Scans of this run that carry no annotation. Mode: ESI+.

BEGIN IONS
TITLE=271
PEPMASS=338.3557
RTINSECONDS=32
43.055 20
55.056 28
57.074 46
67.055 19
69.073 98
71.088 44
81.072 43
83.089 100
85.103 26
95.089 45
97.105 51
100.080 25
107.090 18
109.105 24
111.121 26
114.096 24
121.105 23
135.122 33
END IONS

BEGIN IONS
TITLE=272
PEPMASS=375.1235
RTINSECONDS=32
41.039 5
57.070 100
69.072 10
71.087 5
81.072 6
83.089 12
95.091 6
97.102 10
107.090 10
111.084 12
128.109 6
135.125 9
149.136 6
207.146 16
234.135 6
291.203 84
318.201 6
338.358 6
END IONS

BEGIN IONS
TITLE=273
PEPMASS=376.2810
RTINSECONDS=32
57.071 29
126.059 2
209.137 31
210.120 2
218.138 6
219.123 3
275.186 13
292.214 52
293.197 57
302.200 100
358.263 14
376.278 81
END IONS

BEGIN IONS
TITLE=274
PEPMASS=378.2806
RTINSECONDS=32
57.071 5
209.135 4
275.186 2
292.214 9
293.197 8
294.211 3
295.202 3
302.198 19
303.198 2
304.202 6
358.258 2
376.275 72
378.281 100
END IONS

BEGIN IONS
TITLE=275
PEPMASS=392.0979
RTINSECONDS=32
57.071 16
207.117 7
224.146 3
290.199 2
293.216 2
294.201 2
295.202 5
303.207 3
304.199 6
308.205 32
360.269 2
374.266 10
378.284 100
END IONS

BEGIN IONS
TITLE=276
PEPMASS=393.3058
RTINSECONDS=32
57.072 8
209.137 16
218.138 2
275.189 5
292.214 25
293.199 48
302.200 66
358.263 15
375.125 6
376.275 100
377.268 9
END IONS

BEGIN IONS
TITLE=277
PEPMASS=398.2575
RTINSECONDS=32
292.211 4
293.197 5
302.198 7
358.263 2
376.275 100
398.257 66
END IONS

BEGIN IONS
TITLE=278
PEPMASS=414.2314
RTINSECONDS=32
398.260 100
414.235 72
END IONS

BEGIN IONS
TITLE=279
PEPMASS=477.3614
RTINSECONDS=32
43.019 3
60.046 100
101.071 2
102.093 69
376.272 30
414.232 22
END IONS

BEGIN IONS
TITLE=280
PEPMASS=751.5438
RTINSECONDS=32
376.280 100
END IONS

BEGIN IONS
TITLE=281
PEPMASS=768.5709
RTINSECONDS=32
376.275 100
393.302 35
END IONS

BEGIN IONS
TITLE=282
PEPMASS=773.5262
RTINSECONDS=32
376.275 56
393.302 13
398.257 100
END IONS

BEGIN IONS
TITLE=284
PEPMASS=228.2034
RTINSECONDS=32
41.039 6
43.057 5
55.056 29
57.073 5
67.058 73
69.073 20
71.092 3
79.058 11
81.073 75
83.088 32
91.057 8
93.072 25
95.089 100
97.105 6
105.076 5
109.107 30
119.087 5
133.107 6
END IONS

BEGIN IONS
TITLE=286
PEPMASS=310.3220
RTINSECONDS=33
55.055 25
57.070 46
67.058 16
69.073 84
71.086 37
81.072 41
83.086 100
85.103 19
86.061 27
93.072 22
95.088 31
97.102 66
109.104 23
111.118 17
114.094 34
121.105 31
125.101 20
135.125 22
END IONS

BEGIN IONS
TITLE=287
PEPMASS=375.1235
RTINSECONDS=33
57.070 47
83.088 4
190.116 4
206.136 3
207.144 16
234.136 6
259.157 7
276.181 3
291.208 100
318.196 8
332.251 6
END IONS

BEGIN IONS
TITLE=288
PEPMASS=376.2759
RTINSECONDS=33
57.071 26
209.137 30
210.120 2
218.138 6
219.121 2
275.189 11
292.214 50
293.200 59
302.200 100
358.264 11
END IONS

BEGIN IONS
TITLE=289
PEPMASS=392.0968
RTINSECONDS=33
57.071 3
209.135 3
292.214 8
293.200 10
302.200 17
358.269 3
376.278 100
END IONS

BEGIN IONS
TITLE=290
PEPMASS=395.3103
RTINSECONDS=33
378.281 100
END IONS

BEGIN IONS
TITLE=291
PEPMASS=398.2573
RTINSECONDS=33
378.281 44
398.260 100
END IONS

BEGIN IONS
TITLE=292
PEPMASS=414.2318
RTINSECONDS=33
45.035 2
71.087 5
85.103 3
89.064 6
121.066 8
133.091 4
165.096 5
271.166 4
398.260 100
414.232 78
END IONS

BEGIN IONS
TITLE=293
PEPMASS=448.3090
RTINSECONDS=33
57.073 11
289.190 45
306.198 8
307.205 14
330.198 3
373.252 4
376.283 8
391.262 100
414.229 12
431.292 18
END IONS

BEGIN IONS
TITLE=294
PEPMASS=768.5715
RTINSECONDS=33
376.283 100
393.303 83
END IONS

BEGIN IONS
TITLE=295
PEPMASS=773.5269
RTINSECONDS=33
376.275 53
393.303 19
398.260 100
END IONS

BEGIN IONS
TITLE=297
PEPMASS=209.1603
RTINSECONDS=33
43.022 50
59.037 50
61.063 50
67.054 100
69.073 100
72.049 50
79.060 100
80.050 50
81.076 100
83.088 50
91.064 50
93.072 100
95.085 100
97.070 50
105.074 100
107.091 100
187.032 100
194.158 100
END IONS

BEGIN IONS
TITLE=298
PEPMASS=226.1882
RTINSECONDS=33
55.056 63
67.057 70
69.072 42
79.055 91
81.070 100
83.088 18
91.053 29
93.071 60
95.087 84
105.074 13
107.086 33
109.104 12
111.084 11
117.073 13
119.087 11
121.108 24
131.089 54
163.152 11
END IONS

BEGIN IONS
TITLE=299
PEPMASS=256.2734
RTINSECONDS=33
41.039 10
43.055 25
55.056 5
57.071 34
67.054 3
69.071 11
71.088 15
74.062 17
81.071 6
83.086 5
85.103 7
88.078 65
95.087 5
100.079 3
102.093 36
116.111 12
186.189 3
256.275 100
END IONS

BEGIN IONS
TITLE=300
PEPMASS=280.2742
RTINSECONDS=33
55.056 57
57.071 27
67.056 49
69.072 85
79.055 18
81.071 100
83.088 79
93.072 25
95.088 100
97.105 31
100.080 19
105.073 15
107.088 17
109.104 59
123.121 23
133.108 16
147.121 15
256.273 18
END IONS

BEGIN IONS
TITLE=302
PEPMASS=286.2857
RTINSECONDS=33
55.056 19
57.073 51
69.074 100
71.087 44
81.070 24
83.086 46
85.102 19
86.061 57
95.088 24
97.104 49
100.080 24
107.086 19
109.105 24
111.084 28
114.095 24
121.105 24
135.123 28
268.274 61
END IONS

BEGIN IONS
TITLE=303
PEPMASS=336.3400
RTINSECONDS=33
55.053 24
57.069 24
67.056 99
69.071 88
71.087 24
81.073 84
83.086 87
89.062 24
93.075 19
95.089 100
97.105 41
107.088 19
109.104 51
111.121 19
114.095 24
121.105 24
123.121 24
135.122 19
END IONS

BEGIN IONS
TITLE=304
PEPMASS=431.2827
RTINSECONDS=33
57.071 23
81.077 3
109.100 3
123.113 3
135.086 3
160.835 3
205.124 3
222.131 9
246.137 4
272.180 3
288.316 3
289.190 100
306.193 31
307.205 42
329.207 3
365.288 3
373.242 7
391.260 38
END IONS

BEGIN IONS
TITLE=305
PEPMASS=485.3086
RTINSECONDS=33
91.055 10
105.074 3
133.104 100
149.102 4
171.107 3
289.190 3
306.191 2
END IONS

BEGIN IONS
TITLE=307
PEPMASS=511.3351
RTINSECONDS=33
89.064 3
95.085 3
133.104 7
136.066 100
149.100 3
153.097 3
171.111 4
237.256 3
265.285 3
341.823 3
376.278 44
493.392 3
493.495 3
END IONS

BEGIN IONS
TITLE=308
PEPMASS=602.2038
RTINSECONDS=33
45.034 15
89.062 71
91.084 3
133.092 39
136.068 8
177.121 13
227.184 3
376.286 6
391.054 100
435.077 60
479.106 38
497.123 5
523.130 5
541.139 5
585.170 85
END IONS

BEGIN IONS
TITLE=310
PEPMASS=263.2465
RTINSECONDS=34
41.042 20
43.056 20
55.058 20
67.055 100
69.072 40
72.051 20
79.056 40
81.072 60
91.057 40
93.075 40
95.087 80
104.130 20
105.076 40
107.089 40
109.111 20
119.087 20
121.102 40
135.122 40
END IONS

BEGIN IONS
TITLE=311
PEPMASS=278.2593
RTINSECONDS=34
67.057 53
69.072 14
79.055 9
81.071 59
83.091 14
86.065 9
91.057 9
93.072 19
95.089 100
97.106 9
107.089 27
109.104 32
123.122 14
135.122 14
155.075 23
173.085 14
177.169 14
261.226 14
END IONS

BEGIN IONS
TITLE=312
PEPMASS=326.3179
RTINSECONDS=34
44.051 27
45.035 3
55.055 9
57.070 4
62.062 100
67.055 7
69.070 12
71.086 4
81.072 13
83.086 19
93.073 3
95.087 9
97.103 8
109.105 4
121.105 7
135.120 4
308.304 7
309.292 6
END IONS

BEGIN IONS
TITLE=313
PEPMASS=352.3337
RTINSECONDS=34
41.041 13
57.072 19
62.066 19
67.055 32
69.072 26
71.049 13
81.071 61
83.087 26
95.088 100
97.103 26
107.089 26
109.102 89
123.121 39
135.122 19
161.138 19
187.157 19
317.289 26
335.312 19
END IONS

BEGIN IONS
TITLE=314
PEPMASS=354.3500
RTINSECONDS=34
43.056 9
44.050 9
55.057 13
62.062 13
67.053 13
69.070 21
81.073 23
83.089 28
95.091 28
97.102 17
109.105 17
111.120 17
121.102 13
123.119 13
135.120 17
153.007 13
181.072 13
261.033 100
END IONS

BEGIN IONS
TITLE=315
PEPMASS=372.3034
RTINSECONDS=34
44.052 16
62.061 100
67.057 16
79.056 24
81.071 31
91.057 41
93.072 18
95.091 16
105.071 16
107.087 25
109.104 16
117.073 21
119.095 16
131.089 22
133.103 16
145.106 46
147.123 16
173.139 20
END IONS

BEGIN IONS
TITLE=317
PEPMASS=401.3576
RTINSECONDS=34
57.071 3
67.057 3
81.071 17
91.053 6
95.088 17
105.074 100
107.087 5
109.104 12
119.084 6
123.119 13
135.122 5
157.107 6
175.117 20
177.130 6
315.285 6
365.328 7
383.346 51
401.359 37
END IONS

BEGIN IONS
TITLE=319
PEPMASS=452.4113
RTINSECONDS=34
45.035 8
57.070 6
71.088 4
85.106 4
89.061 35
91.059 7
99.062 3
119.090 100
127.153 3
133.090 28
145.110 3
147.117 3
177.117 7
215.190 4
239.155 17
377.281 4
397.337 4
415.339 6
END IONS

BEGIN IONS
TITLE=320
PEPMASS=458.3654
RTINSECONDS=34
45.035 20
57.069 13
71.088 43
85.104 25
87.047 7
89.062 100
121.068 66
133.090 94
147.085 11
148.012 9
165.094 61
177.117 19
209.127 26
227.135 7
247.214 24
291.244 40
315.192 78
441.342 10
END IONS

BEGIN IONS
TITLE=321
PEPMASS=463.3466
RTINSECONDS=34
43.019 5
57.072 3
60.045 23
71.089 4
88.077 100
89.066 5
126.027 3
133.097 4
165.099 4
209.127 3
247.214 4
291.244 4
315.192 9
376.275 43
427.415 3
441.342 3
END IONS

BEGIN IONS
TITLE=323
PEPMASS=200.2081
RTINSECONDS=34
41.042 16
42.035 6
43.056 55
44.015 6
55.058 10
56.051 6
57.071 100
67.054 6
69.073 32
70.069 6
71.086 20
74.063 46
81.074 6
84.085 10
88.079 72
102.093 53
116.115 10
200.204 32
END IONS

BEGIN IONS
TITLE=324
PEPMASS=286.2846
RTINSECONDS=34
43.055 5
57.072 13
58.066 4
70.067 4
71.087 4
72.082 2
85.104 2
86.061 37
88.079 3
100.078 51
104.074 4
118.088 8
226.257 4
268.278 100
286.286 32
END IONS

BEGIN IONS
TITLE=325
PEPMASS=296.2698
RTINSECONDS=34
67.055 80
69.072 63
71.085 19
79.056 30
81.069 100
91.056 23
93.071 32
95.089 83
100.076 24
107.087 37
109.105 71
119.087 28
121.105 47
123.121 24
131.089 22
135.123 35
261.231 19
268.273 55
END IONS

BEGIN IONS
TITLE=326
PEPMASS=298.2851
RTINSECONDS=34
44.052 23
55.056 34
57.070 28
62.060 88
67.055 46
69.069 42
71.088 36
81.072 80
83.087 58
93.072 21
95.088 100
97.105 51
107.089 16
109.105 46
121.108 16
133.107 18
135.126 16
280.276 20
END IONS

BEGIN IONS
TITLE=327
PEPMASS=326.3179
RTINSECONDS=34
44.050 29
55.055 5
62.061 100
67.055 5
69.070 12
71.088 4
81.072 10
83.086 12
93.071 5
95.089 8
97.102 6
107.089 2
109.104 6
111.121 3
121.105 7
135.122 3
308.306 7
309.292 8
END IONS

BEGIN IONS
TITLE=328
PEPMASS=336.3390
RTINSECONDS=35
55.055 38
57.071 21
67.055 50
69.073 92
71.087 17
79.056 18
81.072 100
83.087 85
95.088 89
97.103 53
100.081 17
107.089 18
109.104 61
111.118 19
121.103 27
123.119 33
133.103 21
135.120 20
END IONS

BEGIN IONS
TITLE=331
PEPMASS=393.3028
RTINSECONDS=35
302.197 2
376.283 100
END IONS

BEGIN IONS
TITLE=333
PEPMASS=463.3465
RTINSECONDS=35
60.044 4
88.077 20
119.089 100
135.084 2
376.275 10
END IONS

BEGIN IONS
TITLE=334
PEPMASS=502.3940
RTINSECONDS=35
45.035 15
57.072 9
71.088 35
85.103 20
89.062 94
121.068 32
133.090 100
165.096 50
177.120 25
209.127 24
221.147 7
247.214 22
253.155 8
271.163 8
291.246 64
315.195 7
359.219 78
485.374 24
END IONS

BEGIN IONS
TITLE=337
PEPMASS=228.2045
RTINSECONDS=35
41.040 4
43.055 4
55.056 36
67.057 64
69.072 14
79.057 7
81.072 53
83.087 18
91.057 4
93.072 7
95.088 100
97.103 6
105.071 3
107.087 4
109.104 26
119.090 3
123.120 3
133.105 4
END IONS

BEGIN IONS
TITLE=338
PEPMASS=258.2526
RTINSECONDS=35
43.055 9
55.055 45
57.072 14
62.061 9
67.055 69
69.072 13
71.087 9
79.056 23
81.071 31
83.087 26
95.088 100
97.101 9
107.092 9
109.102 28
123.125 9
163.153 9
230.261 14
240.243 18
END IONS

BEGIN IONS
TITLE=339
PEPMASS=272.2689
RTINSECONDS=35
43.054 3
57.071 7
58.067 4
70.067 4
71.087 5
85.102 2
86.062 24
100.077 29
104.071 3
118.088 4
212.243 6
230.255 2
254.259 100
272.270 18
END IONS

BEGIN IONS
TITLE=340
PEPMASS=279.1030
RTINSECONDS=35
57.071 13
149.028 100
201.056 11
254.259 14
272.266 3
279.105 15
END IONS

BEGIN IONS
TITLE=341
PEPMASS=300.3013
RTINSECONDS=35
43.059 6
44.050 55
57.071 43
62.060 100
67.054 6
71.089 12
81.071 6
83.090 6
85.104 6
95.089 15
97.102 6
109.108 6
111.123 6
149.026 30
201.056 9
279.102 12
282.293 12
283.274 9
END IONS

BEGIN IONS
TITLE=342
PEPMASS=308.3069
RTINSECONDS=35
55.055 43
57.071 34
67.055 66
69.072 100
81.069 79
83.089 58
91.056 34
95.088 81
97.103 34
100.080 27
107.086 20
109.107 57
111.115 20
119.089 20
121.105 20
123.117 27
133.108 20
308.306 27
END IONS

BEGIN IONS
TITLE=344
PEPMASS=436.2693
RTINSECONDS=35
107.086 3
119.090 52
126.025 7
129.057 2
135.085 20
293.233 3
311.242 4
376.272 100
END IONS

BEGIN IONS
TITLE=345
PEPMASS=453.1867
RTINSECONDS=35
126.024 4
292.225 4
311.252 5
358.274 4
376.272 100
413.242 5
END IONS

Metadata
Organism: Homo sapiens
Mass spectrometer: ABI Sciex 6600 TripleTOF
Study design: Untargeted metabolomics of MCF-7 breast cancer cells comparing control cells with YEATS4 knockdown cells. The study tests how this histone crotonylation reader affects fatty acid metabolism. Pooled QC samples were also run.
Genotype: YEATS9 knockdown
Strain: MCF-7
Material: breast cancer cells
Sample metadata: sample source: MCF-7 cell
Data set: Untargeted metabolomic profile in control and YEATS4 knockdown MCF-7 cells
